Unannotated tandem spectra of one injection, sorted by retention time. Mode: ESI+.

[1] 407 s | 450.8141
[89.0571, 359] [133.0837, 764] [133.1078, 116] [177.1113, 121] [191.1306, 104] [249.1678, 114] [340.2247, 112] [351.1994, 999] [351.7004, 489] [448.2644, 94]

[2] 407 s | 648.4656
[89.0556, 218] [131.1042, 258] [177.1083, 190] [217.2086, 152] [449.2745, 145] [585.3044, 144] [631.4443, 544] [632.4453, 223] [646.7436, 198] [648.4666, 999]

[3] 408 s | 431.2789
[89.0588, 286] [133.0851, 145] [169.1987, 78] [177.1090, 95] [221.1350, 102] [257.2351, 81] [329.1846, 106] [329.6893, 146] [429.3202, 131] [431.2758, 999]

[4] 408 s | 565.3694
[89.0559, 56] [103.0751, 31] [147.1001, 40] [185.1863, 44] [229.2160, 52] [273.2386, 48] [562.3724, 191] [562.8674, 171] [563.3907, 39] [565.3666, 999]

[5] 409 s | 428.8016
[85.0972, 304] [89.0606, 617] [109.0974, 310] [133.0844, 980] [166.0895, 429] [173.0753, 457] [177.1528, 351] [218.0991, 329] [277.1706, 260] [329.1824, 999]

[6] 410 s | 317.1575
[89.0692, 223] [97.0260, 784] [109.0272, 999] [127.0388, 674] [167.0699, 345] [197.0801, 595] [198.0790, 256] [211.0987, 315] [290.1512, 201] [299.1561, 254]

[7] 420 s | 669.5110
[147.0986, 546] [161.1126, 330] [191.1241, 414] [229.2139, 999] [273.2412, 391] [287.2466, 373] [367.2325, 298] [403.3397, 308] [667.3960, 457] [669.5047, 740]

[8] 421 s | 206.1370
[100.0786, 70] [102.0561, 100] [170.1134, 75] [188.1263, 76] [206.1351, 999]

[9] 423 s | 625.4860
[101.0552, 850] [103.0727, 937] [133.0829, 890] [185.1862, 539] [205.1454, 532] [229.1985, 565] [243.2306, 740] [287.2526, 992] [623.3708, 744] [625.4951, 999]

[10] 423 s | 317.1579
[85.0629, 303] [97.0264, 999] [109.0269, 678] [127.0371, 739] [167.0691, 691] [168.0716, 226] [181.0904, 333] [197.0750, 360] [211.0934, 377] [317.1543, 813]

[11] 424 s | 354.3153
[95.0940, 123] [100.0596, 112] [111.0602, 138] [133.1058, 133] [295.2726, 167] [296.2816, 119] [313.2958, 261] [331.3013, 879] [332.3125, 166] [354.3138, 999]

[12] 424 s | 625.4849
[129.0932, 249] [147.1009, 390] [229.2118, 999] [243.2276, 279] [273.2402, 358] [429.2702, 229] [464.7821, 224] [623.0249, 272] [623.3740, 362] [625.4897, 430]

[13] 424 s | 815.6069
[147.1053, 370] [215.1913, 468] [229.2135, 618] [273.2437, 529] [379.3047, 281] [393.3262, 281] [757.3990, 912] [758.3928, 392] [758.4185, 366] [815.6140, 999]

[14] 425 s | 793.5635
[317.1578, 14] [371.7110, 13] [397.9000, 14] [471.3408, 13] [663.2583, 15] [737.7521, 13] [789.5679, 15] [789.6187, 15] [790.6132, 22] [793.5635, 999]

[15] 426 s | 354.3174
[99.0605, 188] [184.0710, 108] [227.1937, 115] [280.2421, 109] [313.2831, 230] [315.2867, 178] [331.3022, 468] [332.3079, 258] [338.3407, 321] [354.3154, 999]

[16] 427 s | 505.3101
[87.0420, 42] [89.0565, 49] [103.0752, 51] [133.0841, 154] [147.0960, 76] [229.2150, 42] [235.1504, 105] [272.1929, 48] [503.3354, 572] [505.3147, 999]

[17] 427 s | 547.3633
[103.0767, 109] [147.0971, 61] [191.1221, 72] [324.2311, 57] [373.2290, 79] [445.2851, 49] [506.2166, 53] [544.3639, 67] [544.8833, 176] [547.3622, 999]

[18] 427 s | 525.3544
[103.0719, 39] [133.0845, 49] [145.0830, 40] [147.0990, 61] [185.1892, 65] [191.1235, 58] [203.1245, 56] [229.2132, 47] [243.2237, 41] [525.3529, 999]

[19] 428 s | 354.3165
[77.0045, 231] [83.0805, 175] [93.0685, 135] [97.0573, 160] [99.0610, 232] [117.0700, 164] [163.1482, 136] [313.2980, 474] [331.2981, 979] [354.3154, 999]

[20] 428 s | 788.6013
[89.0570, 103] [133.0856, 108] [177.1118, 110] [185.1860, 120] [221.1330, 129] [229.2178, 322] [287.2562, 120] [591.3580, 864] [592.3566, 364] [788.6055, 999]

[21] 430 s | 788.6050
[131.1079, 82] [133.0875, 85] [145.1199, 125] [229.2150, 140] [363.2090, 94] [514.3191, 76] [591.3604, 280] [763.5385, 80] [771.5659, 104] [788.6143, 999]

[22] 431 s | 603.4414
[141.1266, 31] [194.8941, 33] [205.1427, 61] [302.1920, 34] [350.1812, 35] [473.8235, 30] [562.9412, 39] [576.3798, 28] [601.4462, 47] [603.4377, 999]

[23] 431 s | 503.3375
[89.0590, 31] [115.1100, 33] [117.0898, 31] [133.0774, 31] [147.0897, 32] [191.1320, 36] [381.2620, 36] [423.2705, 34] [501.3760, 51] [503.3335, 999]

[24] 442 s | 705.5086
[101.0932, 20] [185.1475, 19] [228.0882, 22] [228.1200, 318] [229.1194, 32] [315.1478, 19] [399.2738, 19] [497.3539, 22] [703.5002, 39] [705.5093, 999]

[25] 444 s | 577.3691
[147.0968, 17] [185.1833, 22] [243.1206, 18] [275.1496, 15] [509.2753, 13] [551.3405, 13] [574.3928, 20] [575.3744, 23] [575.4340, 13] [577.3690, 999]

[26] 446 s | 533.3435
[103.0911, 154] [127.1350, 184] [129.0908, 294] [133.0883, 163] [149.0292, 204] [221.1315, 148] [228.1386, 160] [229.1254, 176] [307.2065, 168] [533.3500, 999]

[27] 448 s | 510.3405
[89.0572, 59] [103.0744, 78] [129.1223, 59] [133.0905, 52] [147.0979, 75] [176.0949, 60] [191.1233, 127] [237.9945, 58] [489.2956, 66] [510.3372, 999]

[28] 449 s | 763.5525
[259.2253, 18] [287.2053, 25] [367.7602, 14] [377.2116, 14] [384.3000, 14] [601.3896, 19] [645.4739, 14] [721.4847, 14] [726.5221, 15] [763.5554, 999]

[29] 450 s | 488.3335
[89.0561, 66] [125.1331, 49] [127.1448, 75] [145.1195, 76] [163.0474, 57] [185.1851, 106] [475.2822, 61] [485.8726, 60] [486.3418, 59] [488.3293, 999]

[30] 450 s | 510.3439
[89.0586, 92] [125.1303, 61] [155.0978, 52] [161.1141, 67] [185.1879, 71] [191.1235, 51] [215.7927, 48] [235.1587, 52] [507.3344, 59] [510.3415, 999]

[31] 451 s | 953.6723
[134.0889, 18] [232.0737, 16] [252.1622, 18] [503.3090, 18] [636.4250, 17] [949.7384, 18] [950.6009, 20] [950.7278, 30] [951.7162, 20] [953.6757, 999]

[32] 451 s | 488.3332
[119.0698, 106] [148.1025, 90] [175.1266, 100] [187.1927, 99] [305.2379, 118] [316.1830, 127] [445.3940, 130] [486.2897, 91] [486.3612, 104] [488.3316, 999]

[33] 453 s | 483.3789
[128.1015, 223] [147.0979, 266] [177.1080, 223] [181.0761, 234] [228.1251, 231] [422.2165, 295] [423.2073, 242] [445.2226, 427] [461.2144, 242] [481.3583, 999]

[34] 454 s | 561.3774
[103.0705, 45] [104.0743, 49] [148.1080, 56] [264.1920, 49] [279.6995, 47] [296.2586, 45] [558.3627, 42] [558.8801, 69] [559.4211, 416] [561.3746, 999]

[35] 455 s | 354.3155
[85.0486, 81] [85.0990, 82] [101.0395, 111] [132.0898, 91] [153.1610, 85] [313.2885, 197] [321.2079, 92] [331.2972, 719] [332.2984, 159] [354.3168, 999]

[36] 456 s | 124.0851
[83.0830, 91] [124.0848, 999]

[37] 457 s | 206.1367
[76.0813, 120] [125.9878, 104] [149.1314, 130] [165.1088, 61] [170.1113, 116] [206.1352, 999]

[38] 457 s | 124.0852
[116.9666, 39] [124.0858, 999]

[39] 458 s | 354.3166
[99.0604, 345] [101.0399, 102] [113.0783, 165] [121.0708, 109] [130.0658, 92] [272.8842, 114] [313.2913, 259] [331.3014, 536] [332.3073, 138] [354.3163, 999]

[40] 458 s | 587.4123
[103.0752, 55] [118.0907, 51] [125.1306, 85] [166.1239, 56] [175.1356, 52] [185.1303, 62] [191.1253, 67] [196.1321, 73] [584.8909, 62] [587.4118, 999]

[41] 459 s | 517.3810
[85.0936, 232] [89.0530, 192] [103.0755, 434] [133.0839, 454] [177.1031, 194] [186.2220, 186] [246.1797, 173] [389.3254, 182] [515.3924, 999] [515.8033, 200]

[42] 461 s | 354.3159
[126.0802, 45] [135.0783, 37] [170.0726, 36] [201.1610, 38] [311.8342, 37] [313.2927, 145] [331.3000, 761] [332.3010, 132] [333.3033, 68] [354.3171, 999]

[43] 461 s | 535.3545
[83.0486, 70] [185.1873, 103] [223.0618, 52] [268.9926, 58] [337.2506, 71] [347.2115, 57] [355.0667, 68] [388.7804, 69] [533.3849, 71] [535.3576, 999]

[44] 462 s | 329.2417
[109.1034, 663] [185.0960, 539] [261.2484, 999] [326.2358, 583]

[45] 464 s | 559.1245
[224.0588, 747] [228.0876, 772] [260.1680, 697] [273.2480, 697] [290.0259, 822] [387.2336, 839] [556.3851, 697] [556.4113, 714] [557.3538, 781] [557.4182, 999]

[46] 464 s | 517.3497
[125.1314, 112] [175.0687, 176] [215.1723, 114] [219.1210, 129] [257.1870, 115] [499.3249, 118] [514.6790, 176] [515.3403, 219] [515.3931, 268] [517.3503, 999]

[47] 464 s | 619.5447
[177.1064, 150] [191.1327, 171] [214.1556, 213] [235.1637, 200] [422.1162, 145] [481.2766, 172] [590.9339, 174] [601.5387, 169] [617.4113, 225] [617.4595, 999]

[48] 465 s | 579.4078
[89.0625, 328] [103.0735, 999] [133.0857, 996] [228.1653, 715] [331.2753, 380] [332.7335, 357] [434.0959, 344] [480.8224, 344] [570.7231, 371] [577.3787, 430]

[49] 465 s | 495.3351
[80.9470, 204] [89.0562, 184] [103.0709, 154] [129.1259, 172] [147.0977, 206] [191.1231, 266] [248.9871, 226] [452.9268, 230] [478.3925, 174] [495.3394, 999]

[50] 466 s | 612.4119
[197.1099, 57] [199.0861, 47] [206.1554, 55] [321.1991, 49] [327.2275, 66] [391.2112, 50] [483.3960, 44] [586.8500, 46] [609.3833, 68] [612.4097, 999]

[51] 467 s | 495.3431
[117.0879, 272] [175.1271, 93] [185.1917, 73] [191.1265, 125] [215.2007, 91] [308.2404, 73] [313.8028, 75] [475.5339, 79] [493.3632, 94] [495.3357, 999]

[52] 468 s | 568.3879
[103.0746, 86] [115.0771, 53] [133.0852, 62] [145.0813, 54] [273.2389, 60] [282.2213, 58] [330.2388, 53] [431.2529, 85] [441.2963, 52] [568.3823, 999]

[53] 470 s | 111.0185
[78.9976, 848] [88.0001, 793] [91.0084, 603] [97.9881, 999]

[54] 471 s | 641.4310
[175.1295, 123] [191.1260, 77] [392.3100, 71] [447.2903, 102] [553.3718, 102] [611.4100, 71] [613.4391, 108] [638.9620, 84] [639.4305, 77] [641.4327, 999]

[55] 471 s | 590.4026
[177.0991, 313] [289.1935, 321] [337.1661, 246] [339.7457, 273] [422.9700, 310] [587.4327, 265] [587.5568, 276] [587.9017, 293] [588.4240, 391] [590.3987, 999]

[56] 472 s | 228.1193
[115.9628, 164] [154.0488, 142] [182.9568, 188] [186.1089, 140] [187.0184, 208] [188.9825, 159] [216.2517, 70] [217.1424, 46] [217.8069, 41] [228.1167, 999]

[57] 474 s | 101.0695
[101.0702, 999]

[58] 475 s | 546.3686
[85.1010, 74] [99.0822, 104] [133.0866, 67] [161.1151, 120] [185.0200, 63] [215.2013, 67] [216.1321, 73] [346.0829, 75] [354.2884, 63] [546.3706, 999]

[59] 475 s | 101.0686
[99.5290, 162] [101.0672, 999]

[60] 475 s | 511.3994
[127.1451, 321] [128.1533, 135] [185.1898, 111] [261.2176, 999] [261.2590, 109] [262.2242, 120] [304.3234, 106] [319.2584, 386] [339.8357, 107] [511.4026, 218]

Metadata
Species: Homo sapiens
Mass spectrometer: maXis
Preparation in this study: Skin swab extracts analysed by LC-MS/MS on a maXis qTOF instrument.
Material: skin swab extract
Data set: skin swabs
